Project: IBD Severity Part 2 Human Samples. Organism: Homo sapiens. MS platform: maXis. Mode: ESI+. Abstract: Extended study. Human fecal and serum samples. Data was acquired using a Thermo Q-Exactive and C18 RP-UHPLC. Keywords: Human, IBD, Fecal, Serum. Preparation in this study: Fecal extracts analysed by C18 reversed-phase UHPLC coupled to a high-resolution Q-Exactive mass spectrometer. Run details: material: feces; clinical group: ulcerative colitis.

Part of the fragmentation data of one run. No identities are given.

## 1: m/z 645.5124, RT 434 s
msms = {345.239: 100, 346.241: 33, 361.221: 8, 363.241: 4, 416.957: 4, 447.258: 6, 590.490: 5}

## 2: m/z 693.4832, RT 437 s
msms = {371.228: 5, 395.259: 6, 488.698: 5, 693.477: 100}

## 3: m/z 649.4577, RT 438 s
msms = {191.069: 5, 298.911: 5, 394.841: 5, 629.353: 5, 649.449: 100}

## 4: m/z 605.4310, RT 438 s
msms = {336.861: 5, 535.067: 4, 605.425: 100}

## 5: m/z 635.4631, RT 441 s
msms = {321.242: 3, 337.207: 45, 338.209: 11, 343.224: 3, 355.216: 100, 356.222: 21, 357.220: 4, 373.227: 63, 374.230: 15, 375.230: 3, 635.455: 41}

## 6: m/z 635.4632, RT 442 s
msms = {321.239: 3, 337.207: 44, 338.209: 9, 343.223: 3, 355.171: 2, 355.217: 100, 356.222: 23, 373.226: 59, 374.230: 13, 377.223: 2, 635.456: 41}

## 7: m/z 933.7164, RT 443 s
msms = {343.222: 15, 355.217: 3, 635.457: 100, 636.458: 38, 637.461: 9}

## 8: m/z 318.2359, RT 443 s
msms = {81.072: 30, 95.085: 39, 97.103: 34, 119.086: 44, 123.118: 100, 141.129: 78, 148.130: 25, 217.113: 26, 235.239: 57, 253.255: 29, 281.245: 26}

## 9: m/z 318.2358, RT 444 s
msms = {95.091: 27, 111.115: 29, 123.117: 63, 133.102: 53, 141.129: 100, 143.037: 18, 215.096: 20}

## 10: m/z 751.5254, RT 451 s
msms = {724.352: 5, 751.515: 100}

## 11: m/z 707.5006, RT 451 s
msms = {204.916: 3, 353.980: 3, 390.289: 3, 471.355: 4, 539.203: 3, 623.820: 3, 705.481: 3, 707.491: 100}

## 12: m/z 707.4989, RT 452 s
msms = {260.989: 3, 707.491: 100}

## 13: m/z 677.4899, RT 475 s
msms = {200.956: 6, 277.139: 6, 423.235: 5, 677.481: 100}

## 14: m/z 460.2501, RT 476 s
msms = {165.092: 8, 213.045: 5, 225.041: 5, 390.231: 4, 416.254: 100, 417.257: 22, 457.332: 7}

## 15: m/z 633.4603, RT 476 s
msms = {460.240: 7, 461.256: 5, 473.192: 5, 512.255: 4, 631.400: 6, 633.453: 100}

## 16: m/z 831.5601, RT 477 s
msms = {136.040: 9, 151.149: 3, 154.049: 10, 165.163: 4, 245.228: 10, 250.109: 3, 263.237: 10, 264.242: 4, 292.155: 4, 360.217: 3, 398.273: 4, 416.280: 100, 417.283: 32, 418.283: 5}

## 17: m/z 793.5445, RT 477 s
msms = {136.041: 13, 154.048: 8, 245.227: 10, 250.114: 7, 292.160: 6, 334.207: 8, 378.266: 100, 379.281: 19, 380.264: 8, 398.269: 6, 416.279: 50, 417.283: 16, 438.269: 9, 460.242: 35}

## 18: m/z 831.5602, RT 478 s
msms = {136.038: 5, 154.051: 13, 245.228: 4, 246.230: 2, 263.242: 10, 292.161: 4, 306.169: 6, 320.192: 3, 334.198: 3, 346.202: 3, 416.280: 100, 417.283: 28, 418.291: 5, 472.237: 2}

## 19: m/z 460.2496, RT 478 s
msms = {252.028: 5, 416.254: 100, 417.260: 42, 457.352: 7, 460.249: 23}

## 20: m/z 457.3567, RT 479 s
msms = {119.086: 3, 255.134: 3, 261.130: 5, 416.254: 32, 417.254: 5, 457.351: 100}

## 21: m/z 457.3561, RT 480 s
msms = {416.252: 19, 417.260: 4, 457.351: 100}

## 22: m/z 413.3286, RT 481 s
msms = {81.070: 11, 93.070: 11, 95.086: 22, 109.102: 14, 123.117: 13, 136.040: 100, 152.035: 30, 154.048: 30, 204.067: 18, 218.085: 14, 232.097: 18, 260.129: 12, 288.160: 12, 413.325: 46}

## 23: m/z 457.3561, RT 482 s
msms = {121.958: 5, 125.100: 4, 149.096: 5, 208.034: 6, 293.140: 6, 387.196: 5, 399.881: 4, 409.176: 11, 416.251: 28, 417.255: 6, 457.350: 100}

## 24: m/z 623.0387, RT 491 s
msms = {289.944: 5, 331.956: 7, 351.961: 5, 393.972: 16, 413.979: 7, 415.972: 11, 455.989: 17, 457.988: 6, 475.992: 14, 477.988: 30, 540.005: 89, 541.013: 12, 558.018: 24, 623.032: 100}

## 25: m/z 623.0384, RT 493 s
msms = {351.956: 3, 371.977: 4, 393.971: 10, 395.961: 5, 413.978: 10, 415.972: 12, 455.987: 9, 457.989: 4, 475.994: 8, 477.988: 25, 540.008: 65, 541.013: 7, 558.015: 24, 623.032: 100}

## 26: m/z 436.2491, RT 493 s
msms = {151.832: 3, 392.255: 100, 393.260: 28}

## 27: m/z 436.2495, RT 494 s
msms = {221.023: 3, 392.253: 100, 393.259: 19, 394.265: 4, 436.243: 23}

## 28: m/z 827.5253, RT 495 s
msms = {392.253: 2, 436.190: 2, 436.245: 100, 437.248: 15, 438.248: 3, 440.124: 2, 823.577: 7, 824.574: 11}

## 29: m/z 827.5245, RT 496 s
msms = {311.150: 5, 436.243: 100, 437.247: 16, 823.573: 21, 824.575: 18, 825.572: 7}

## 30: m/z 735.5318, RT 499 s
msms = {345.214: 5, 735.528: 100}

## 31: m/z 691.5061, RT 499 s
msms = {384.890: 5, 691.497: 100}

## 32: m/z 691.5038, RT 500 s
msms = {462.262: 100}

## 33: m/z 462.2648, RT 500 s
msms = {93.075: 2, 145.054: 3, 165.091: 3, 207.036: 2, 227.030: 3, 401.266: 2, 418.270: 100, 419.275: 20, 420.281: 4, 462.259: 22}

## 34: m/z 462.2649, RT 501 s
msms = {165.090: 2, 400.254: 2, 418.269: 100, 419.274: 24, 420.278: 5, 462.259: 40}

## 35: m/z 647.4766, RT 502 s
msms = {282.900: 4, 418.291: 7, 456.248: 6, 462.260: 7, 463.264: 5, 474.259: 7, 645.452: 5, 647.471: 100}

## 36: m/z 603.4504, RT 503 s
msms = {212.152: 3, 351.196: 3, 418.262: 5, 440.283: 3, 462.261: 16, 463.265: 3, 603.443: 100}

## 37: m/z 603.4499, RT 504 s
msms = {94.069: 5, 359.280: 6, 418.265: 16, 462.257: 28, 463.266: 5, 464.268: 6, 555.454: 4, 603.444: 100}

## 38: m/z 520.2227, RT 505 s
msms = {80.950: 7, 123.042: 6, 336.031: 6, 418.271: 48, 419.269: 15, 462.259: 100, 463.264: 21, 484.249: 5, 517.395: 11}

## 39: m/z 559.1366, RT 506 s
msms = {179.099: 5, 184.890: 7, 225.067: 4, 252.026: 4, 299.060: 4, 301.208: 4, 324.039: 7, 357.069: 5, 461.245: 6, 518.194: 8, 544.176: 6, 559.131: 100}

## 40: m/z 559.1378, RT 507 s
msms = {109.066: 36, 208.034: 61, 209.031: 40, 225.068: 67, 226.063: 39, 286.013: 54, 287.009: 99, 301.068: 68, 357.076: 100, 361.031: 38, 371.098: 60, 405.149: 43}

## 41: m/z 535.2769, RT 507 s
msms = {73.047: 9, 207.037: 11, 223.065: 21, 225.047: 16, 267.003: 18, 285.011: 29, 299.061: 19, 355.069: 49, 356.072: 12, 371.101: 9, 435.263: 11, 507.269: 18, 508.287: 11, 535.272: 100}

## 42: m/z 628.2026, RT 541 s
msms = {223.064: 36, 224.065: 16, 225.042: 15, 281.048: 12, 285.010: 37, 299.062: 29, 300.065: 12, 355.071: 100, 356.073: 26, 357.068: 12, 359.030: 22, 360.031: 14, 371.101: 16, 429.089: 17}

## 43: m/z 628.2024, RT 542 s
msms = {73.048: 19, 223.065: 34, 224.067: 12, 281.053: 17, 285.013: 14, 299.068: 28, 300.060: 12, 355.071: 100, 356.070: 28, 357.068: 14, 359.027: 16, 371.103: 32, 372.095: 12, 429.088: 13}

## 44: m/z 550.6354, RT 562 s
msms = {163.074: 5, 184.893: 11, 355.113: 6, 550.631: 100}

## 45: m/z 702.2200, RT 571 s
msms = {149.046: 14, 223.063: 23, 281.052: 15, 285.009: 19, 297.084: 12, 299.062: 27, 355.071: 100, 356.074: 31, 357.065: 11, 359.027: 30, 360.029: 15, 371.102: 37, 372.104: 11, 429.091: 35}

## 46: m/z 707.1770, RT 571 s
msms = {184.888: 1, 223.065: 1, 284.820: 2, 299.061: 2, 343.013: 1, 355.077: 2, 356.069: 4, 357.069: 3, 358.064: 1, 359.037: 1, 360.032: 1, 371.107: 1, 373.103: 2, 707.167: 100}

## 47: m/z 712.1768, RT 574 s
msms = {123.043: 4, 251.127: 5, 284.815: 5, 414.300: 7, 445.122: 6, 708.170: 10, 709.168: 100, 710.167: 62}

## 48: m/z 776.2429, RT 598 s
msms = {223.064: 37, 281.050: 13, 297.086: 10, 299.060: 21, 341.013: 12, 355.071: 100, 356.074: 36, 357.074: 22, 359.030: 21, 371.101: 39, 373.096: 11, 429.086: 33, 431.089: 13, 446.128: 10}

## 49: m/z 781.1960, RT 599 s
msms = {223.065: 4, 299.062: 5, 300.061: 2, 355.071: 9, 356.072: 7, 357.067: 7, 358.067: 3, 359.028: 3, 371.102: 7, 372.104: 3, 373.096: 2, 430.092: 3, 431.091: 4, 781.188: 100}

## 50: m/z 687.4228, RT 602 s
msms = {97.109: 5, 249.152: 6, 377.273: 6, 414.308: 5, 461.244: 6, 580.049: 6, 684.968: 5, 685.437: 24, 685.568: 5, 687.415: 100}

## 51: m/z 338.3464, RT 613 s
msms = {69.070: 76, 79.055: 36, 81.071: 39, 83.086: 100, 93.070: 47, 95.085: 38, 97.101: 56, 100.076: 39, 107.087: 54, 109.102: 46, 111.081: 40, 121.101: 50, 135.117: 58, 149.133: 35}

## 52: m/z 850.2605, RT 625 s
msms = {223.064: 21, 297.083: 19, 299.061: 25, 355.070: 100, 356.071: 33, 357.071: 16, 359.029: 19, 371.101: 58, 372.104: 30, 373.097: 15, 429.088: 35, 430.091: 12, 431.086: 12, 445.119: 18}

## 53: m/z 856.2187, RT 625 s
msms = {223.067: 16, 299.062: 9, 301.057: 9, 355.070: 32, 356.071: 24, 357.069: 38, 358.071: 11, 371.104: 20, 372.102: 11, 373.102: 19, 374.098: 10, 430.097: 11, 431.087: 15, 856.206: 100}

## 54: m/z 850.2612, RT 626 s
msms = {223.065: 26, 281.052: 11, 299.064: 31, 341.017: 10, 355.071: 100, 356.071: 42, 357.071: 20, 359.032: 18, 371.102: 67, 372.102: 22, 373.099: 12, 429.090: 29, 430.089: 12, 445.121: 18}

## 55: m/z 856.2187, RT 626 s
msms = {223.066: 14, 299.078: 12, 355.069: 33, 356.072: 44, 357.067: 46, 358.071: 14, 359.030: 13, 361.029: 15, 371.100: 29, 372.101: 24, 373.102: 22, 431.084: 15, 432.088: 15, 856.206: 100}

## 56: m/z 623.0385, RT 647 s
msms = {287.947: 8, 393.971: 26, 413.981: 14, 415.979: 8, 455.992: 19, 476.000: 16, 477.991: 28, 478.974: 7, 540.007: 100, 541.011: 13, 558.019: 41, 559.031: 7, 602.030: 8, 623.033: 98}

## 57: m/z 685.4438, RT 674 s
msms = {685.436: 100}

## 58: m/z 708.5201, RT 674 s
msms = {226.954: 5, 439.210: 6, 495.265: 34, 496.266: 8, 497.277: 6, 551.330: 84, 552.336: 50, 607.390: 100, 608.394: 45, 609.402: 7, 663.454: 78, 664.462: 42, 665.456: 12, 708.510: 5}

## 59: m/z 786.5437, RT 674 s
msms = {122.097: 45, 124.088: 100, 125.094: 11, 226.952: 10, 267.125: 7, 495.270: 14, 496.272: 9, 551.327: 29, 552.343: 17, 607.395: 49, 608.389: 13, 663.452: 37, 664.455: 17, 665.464: 7}

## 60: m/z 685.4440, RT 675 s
msms = {685.436: 100}

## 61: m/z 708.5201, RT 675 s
msms = {226.954: 4, 439.201: 6, 495.267: 54, 496.271: 19, 497.277: 4, 551.329: 83, 552.331: 38, 553.335: 8, 607.391: 100, 608.394: 37, 609.399: 12, 663.455: 90, 664.460: 40, 665.456: 7}

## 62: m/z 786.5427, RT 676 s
msms = {122.097: 41, 124.087: 100, 125.091: 5, 226.952: 4, 495.268: 12, 496.265: 3, 551.328: 24, 552.333: 11, 607.391: 39, 608.397: 16, 609.402: 6, 663.454: 36, 664.459: 25, 665.458: 7}

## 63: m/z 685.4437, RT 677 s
msms = {685.435: 100}

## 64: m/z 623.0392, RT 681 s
msms = {80.950: 14, 90.977: 15, 158.965: 14, 216.923: 11, 311.949: 10, 331.951: 12, 353.952: 10, 393.972: 18, 455.990: 17, 475.994: 19, 477.989: 16, 540.009: 96, 558.020: 39, 623.035: 100}

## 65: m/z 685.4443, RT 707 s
msms = {123.042: 57, 136.045: 60, 179.070: 57, 181.087: 55, 216.924: 91, 221.026: 58, 343.223: 60, 683.622: 100}

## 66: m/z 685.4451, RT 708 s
msms = {64.976: 3, 158.966: 3, 197.083: 3, 217.108: 3, 226.952: 4, 252.873: 3, 683.367: 4, 683.630: 5, 685.439: 100}

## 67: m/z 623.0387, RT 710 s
msms = {90.977: 15, 158.962: 28, 216.924: 19, 226.950: 49, 283.125: 16, 331.951: 14, 393.970: 23, 415.974: 22, 455.986: 20, 477.989: 52, 540.005: 94, 558.019: 53, 621.404: 16, 623.033: 100}

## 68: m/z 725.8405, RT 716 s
msms = {181.085: 6, 226.953: 16, 345.159: 6, 352.896: 5, 403.333: 6, 420.888: 15, 467.232: 8, 559.262: 6, 663.446: 6, 685.433: 100, 686.438: 60, 687.447: 13, 703.457: 6}

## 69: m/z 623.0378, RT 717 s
msms = {158.964: 15, 193.086: 10, 216.925: 20, 226.948: 21, 237.118: 10, 287.084: 9, 351.958: 12, 393.972: 16, 455.986: 18, 475.991: 18, 477.990: 35, 540.007: 100, 558.022: 22, 623.031: 66}

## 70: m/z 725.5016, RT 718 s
msms = {226.954: 6, 289.071: 5, 302.205: 5, 327.005: 7, 341.153: 5, 423.242: 6, 441.208: 7, 685.439: 100, 686.438: 47}

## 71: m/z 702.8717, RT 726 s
msms = {90.977: 10, 158.965: 15, 200.955: 10, 218.924: 10, 226.952: 100, 252.883: 5, 280.896: 8, 360.872: 6, 362.926: 25, 701.290: 5}

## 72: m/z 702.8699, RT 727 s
msms = {90.977: 5, 158.963: 23, 226.952: 100, 227.955: 2, 228.968: 2, 291.904: 2, 294.939: 11, 336.929: 2, 362.927: 26, 430.910: 9}

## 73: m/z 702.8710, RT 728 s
msms = {90.977: 4, 158.965: 15, 226.952: 100, 227.955: 5, 294.939: 7, 362.927: 28, 363.927: 2, 430.913: 14, 498.900: 3}

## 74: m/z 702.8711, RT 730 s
msms = {90.977: 4, 158.965: 13, 226.953: 100, 227.954: 3, 280.892: 3, 291.903: 4, 294.937: 7, 362.927: 15, 430.916: 13, 498.902: 2}

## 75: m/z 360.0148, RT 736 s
msms = {84.960: 100, 156.890: 33, 158.927: 50, 174.901: 31, 186.924: 26, 188.920: 61, 192.913: 28, 206.929: 43, 214.919: 67, 224.941: 43, 232.929: 61, 248.901: 25, 250.938: 53, 266.913: 27}
